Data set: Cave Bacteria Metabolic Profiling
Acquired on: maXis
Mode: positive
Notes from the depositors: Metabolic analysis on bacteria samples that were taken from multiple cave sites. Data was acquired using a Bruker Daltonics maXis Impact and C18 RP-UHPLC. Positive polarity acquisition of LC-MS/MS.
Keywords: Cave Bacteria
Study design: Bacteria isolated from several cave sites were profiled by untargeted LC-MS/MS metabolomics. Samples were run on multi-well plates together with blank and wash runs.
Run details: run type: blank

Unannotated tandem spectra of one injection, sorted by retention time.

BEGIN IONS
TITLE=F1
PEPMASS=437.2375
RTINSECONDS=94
126.0956 111
136.9351 115
150.0300 113
152.0381 104
170.0044 156
178.9985 99
212.0885 110
220.0209 106
234.0788 122
237.0809 101
252.0913 134
255.9914 125
277.1277 125
313.8914 103
318.9228 104
333.2513 101
433.1127 104
437.2365 999
END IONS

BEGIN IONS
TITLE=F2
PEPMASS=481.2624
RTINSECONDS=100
146.0947 105
150.0275 92
164.0407 102
195.0804 102
195.1887 101
200.0283 94
266.1854 105
268.0828 105
283.9930 101
309.0151 94
316.1598 128
319.1960 97
327.9526 96
359.9089 94
382.0901 94
398.8853 102
462.2381 126
481.2632 999
END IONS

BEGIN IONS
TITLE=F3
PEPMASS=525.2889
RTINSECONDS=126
110.9773 112
172.0978 130
212.0923 112
244.2746 112
264.1940 101
273.1407 121
301.1386 193
301.2057 105
308.1920 125
319.9095 108
342.1191 107
361.1234 117
389.2721 125
395.0072 103
403.1955 107
460.9344 121
493.4312 107
525.2847 999
END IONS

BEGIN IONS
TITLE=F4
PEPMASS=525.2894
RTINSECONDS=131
159.1185 107
199.1013 80
201.9782 91
233.0792 78
245.0771 88
255.0060 84
255.0600 89
255.0822 88
256.9460 87
291.0742 78
293.2214 80
310.1268 81
330.9685 81
337.1048 96
371.8930 105
373.8275 89
397.6749 87
525.2867 999
END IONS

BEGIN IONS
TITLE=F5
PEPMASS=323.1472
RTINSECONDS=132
120.9700 104
172.0939 102
198.0342 96
202.0150 101
205.9897 96
213.1287 113
215.0949 94
228.0354 105
251.1229 220
254.0990 91
263.1066 94
271.0262 104
271.8121 99
275.1190 123
285.2737 91
301.1011 105
305.1308 102
323.1451 999
END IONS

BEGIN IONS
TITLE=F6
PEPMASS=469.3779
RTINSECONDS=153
104.9707 110
127.0323 68
139.1113 60
172.0978 92
191.0047 71
212.1429 68
249.1277 82
273.1473 63
287.1740 198
317.1318 76
320.1514 65
402.2262 60
407.1928 72
431.2272 61
431.4254 67
460.9004 64
466.5464 109
469.3751 999
END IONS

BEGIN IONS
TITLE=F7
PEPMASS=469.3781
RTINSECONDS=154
95.0836 123
107.0487 97
155.0699 112
166.0296 101
172.0961 115
186.1205 105
192.9536 114
195.0328 118
214.0582 101
284.9479 114
287.1743 856
288.1778 141
369.1455 104
370.8164 126
377.2209 107
413.2966 114
428.1206 122
469.3793 999
END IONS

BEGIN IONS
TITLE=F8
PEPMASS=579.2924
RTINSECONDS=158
84.0878 69
163.1960 78
187.0570 71
213.1776 66
238.9539 84
241.0356 68
282.0759 64
299.3248 62
301.1418 999
302.1441 144
303.1509 63
326.3159 64
333.2429 70
343.3370 65
412.2622 64
463.1689 66
577.4510 69
577.4673 96
END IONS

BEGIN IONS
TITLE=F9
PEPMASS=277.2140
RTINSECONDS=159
121.0290 121
149.0230 999
150.0261 117
END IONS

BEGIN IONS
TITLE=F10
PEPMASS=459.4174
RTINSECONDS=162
78.0606 105
137.0079 140
170.9914 145
171.0151 92
173.0589 97
173.1333 123
184.8880 88
185.1209 89
222.9547 94
245.1509 96
259.0560 92
283.9348 92
315.1135 97
321.2392 148
322.2417 136
325.2144 94
418.1637 96
459.4160 999
END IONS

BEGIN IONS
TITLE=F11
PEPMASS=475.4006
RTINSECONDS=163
91.0585 199
121.0126 999
137.0067 812
138.0085 317
153.0038 632
155.0170 273
170.8903 180
171.0142 509
221.0999 209
223.1158 438
239.1104 244
285.8209 185
391.3052 187
392.3154 187
461.4296 182
473.2021 241
473.4320 679
475.4045 249
END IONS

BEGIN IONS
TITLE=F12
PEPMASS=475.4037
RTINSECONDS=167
121.0137 688
135.0043 232
137.0081 909
138.0117 261
139.0225 274
153.0039 738
155.0194 420
167.1434 165
171.0148 389
173.0142 205
205.1060 401
221.0991 194
223.1168 171
391.3075 167
392.3116 171
458.3955 167
473.4308 999
475.4002 414
END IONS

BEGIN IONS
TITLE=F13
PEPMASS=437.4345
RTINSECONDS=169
121.1055 842
145.1038 795
151.0736 854
151.1420 795
153.1649 878
163.1531 770
165.0170 758
184.8860 987
199.0368 795
212.2415 878
223.0590 927
235.2354 795
253.0291 830
302.1312 915
307.1480 783
341.2192 866
385.3643 746
437.4380 999
END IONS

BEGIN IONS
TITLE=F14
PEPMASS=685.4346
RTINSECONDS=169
112.8890 94
172.0959 215
240.0824 209
246.0757 89
268.1475 100
283.2627 103
297.2797 152
316.2936 104
402.7569 114
405.2140 133
441.3039 91
459.4241 98
532.5208 105
591.7170 89
647.3545 144
683.5394 123
683.6442 150
685.4344 999
END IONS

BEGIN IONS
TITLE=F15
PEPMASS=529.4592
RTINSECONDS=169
143.0923 124
147.0836 109
177.0911 114
195.0578 126
226.9501 111
252.2329 121
305.1614 168
362.9505 116
363.2800 121
441.0784 111
443.0887 119
487.3616 144
488.3821 158
495.2347 136
526.2851 161
527.2905 159
527.4349 225
529.4543 999
END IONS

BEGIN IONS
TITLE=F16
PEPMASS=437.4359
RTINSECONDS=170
76.9181 415
95.0702 473
109.1025 409
123.1164 999
125.1019 415
141.1138 435
146.9584 447
152.1139 486
196.0643 415
221.1513 441
225.0974 428
263.0197 441
302.8297 415
335.2460 486
343.3340 422
344.2702 428
393.3661 577
429.7579 500
END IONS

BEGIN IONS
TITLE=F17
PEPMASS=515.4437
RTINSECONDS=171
66.0939 129
121.0161 138
137.0092 140
202.8777 131
231.1620 133
248.2052 125
249.1111 208
327.2242 125
345.3462 123
347.2975 154
385.1500 144
385.2631 152
399.4052 144
471.4165 287
472.4159 162
477.3687 186
513.4244 261
515.4437 999
END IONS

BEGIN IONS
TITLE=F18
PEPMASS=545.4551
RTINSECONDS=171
111.1178 93
175.0865 109
182.9152 139
184.8926 93
269.1055 92
281.1792 95
324.2265 96
350.2897 109
366.0969 97
390.4226 90
455.4202 144
499.4428 193
501.3793 149
501.4376 218
543.3230 149
543.3990 123
543.4716 215
545.4570 999
END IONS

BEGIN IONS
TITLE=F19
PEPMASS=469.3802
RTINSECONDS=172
104.9686 84
149.1572 43
171.0024 36
180.0025 37
186.1318 38
271.9437 38
287.1756 509
288.1776 151
289.1922 36
305.1870 60
306.9605 36
312.0046 43
356.4218 37
403.3949 59
424.5181 42
466.5301 45
467.5432 46
469.3793 999
END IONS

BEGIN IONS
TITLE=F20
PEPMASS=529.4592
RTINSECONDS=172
49.8978 90
110.1061 98
122.9625 142
184.8999 81
195.1749 105
202.9544 80
202.9969 83
235.1262 83
305.1668 169
465.4063 92
473.1096 97
483.1849 84
485.4362 212
504.3144 85
512.4368 90
526.2903 118
527.4394 206
529.4594 999
END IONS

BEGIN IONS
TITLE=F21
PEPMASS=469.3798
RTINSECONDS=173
95.0857 37
104.9701 139
133.0987 36
134.9904 37
160.0227 36
172.0987 36
177.0967 41
187.0331 39
195.1692 37
219.1401 36
236.2491 59
287.1135 37
287.1743 510
288.1794 41
393.7963 36
407.3795 37
424.4557 100
469.3803 999
END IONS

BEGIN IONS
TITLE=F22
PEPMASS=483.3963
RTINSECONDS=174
79.0563 99
104.9715 93
125.1309 105
132.0801 104
140.0675 99
211.0418 93
238.1042 107
242.2600 96
254.1003 99
287.1733 234
319.2671 96
320.1130 100
341.2014 104
343.2211 133
354.2896 94
399.4016 97
459.8054 93
481.2635 999
END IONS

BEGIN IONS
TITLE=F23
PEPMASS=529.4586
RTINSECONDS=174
111.8925 118
122.9606 177
135.1198 105
227.0193 130
302.0833 105
305.1642 263
345.2191 121
474.4421 107
485.4318 141
487.3697 181
487.4410 135
488.3750 153
513.4592 108
526.2885 108
526.3809 112
527.2999 186
527.4368 308
529.4587 999
END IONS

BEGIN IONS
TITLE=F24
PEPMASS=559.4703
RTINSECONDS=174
95.0877 158
97.1045 194
105.0734 196
107.0880 172
114.0898 170
139.0272 155
149.1328 175
159.1262 167
166.8917 175
263.0006 155
311.2064 155
325.2262 158
327.2281 153
513.4662 504
515.4446 230
546.3301 153
557.4868 827
559.4692 999
END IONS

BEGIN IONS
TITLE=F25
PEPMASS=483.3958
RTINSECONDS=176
95.0828 198
109.1016 104
163.1406 104
167.1999 101
172.0979 164
175.0787 109
184.8883 164
230.2111 102
241.2616 127
254.0976 201
287.1747 209
431.1372 107
435.2703 101
441.3528 104
480.4451 142
480.5533 101
481.2609 999
483.4031 368
END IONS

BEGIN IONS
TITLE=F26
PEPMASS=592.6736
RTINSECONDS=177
113.1348 93
119.0863 91
127.0549 91
147.1199 99
163.1482 103
179.1793 116
185.8930 99
205.0410 91
247.0323 99
262.8716 107
310.3122 194
315.3049 95
318.1102 98
356.3560 110
529.4800 134
589.4454 123
590.4369 140
592.6748 999
END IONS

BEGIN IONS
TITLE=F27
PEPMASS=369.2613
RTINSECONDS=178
95.0845 126
141.0667 96
145.0993 98
158.0823 83
184.8893 113
186.9901 82
197.1263 98
198.1295 82
210.8657 83
217.0763 89
218.1495 89
219.1212 107
233.1885 89
256.9846 87
311.1468 86
327.2300 209
330.2461 123
369.2648 999
END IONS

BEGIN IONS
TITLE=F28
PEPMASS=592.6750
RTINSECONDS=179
95.0838 99
96.0515 85
97.0281 80
113.1321 122
137.1335 85
163.1102 84
172.0958 136
184.8866 102
243.1022 82
246.9731 81
309.3157 122
315.1956 130
328.3380 125
339.3497 89
525.2880 82
527.4057 84
590.3359 83
592.6763 999
END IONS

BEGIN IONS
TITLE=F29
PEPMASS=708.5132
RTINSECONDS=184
232.1394 176
380.3075 275
418.2544 208
469.3825 208
495.2675 999
496.2934 192
533.8758 184
551.3240 839
552.3293 435
559.4686 184
607.3914 251
608.4054 251
663.4540 649
664.4744 198
691.5987 200
692.5947 347
705.5367 326
706.1581 198
END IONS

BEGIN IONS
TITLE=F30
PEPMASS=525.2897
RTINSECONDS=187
59.0750 94
122.9566 149
170.8669 92
235.1744 100
287.1710 113
287.2106 109
305.1631 292
483.3965 235
484.3959 144
485.3914 125
487.3657 120
522.5963 471
522.6674 94
523.4251 96
523.4378 150
523.4840 96
523.6019 265
525.2889 999
END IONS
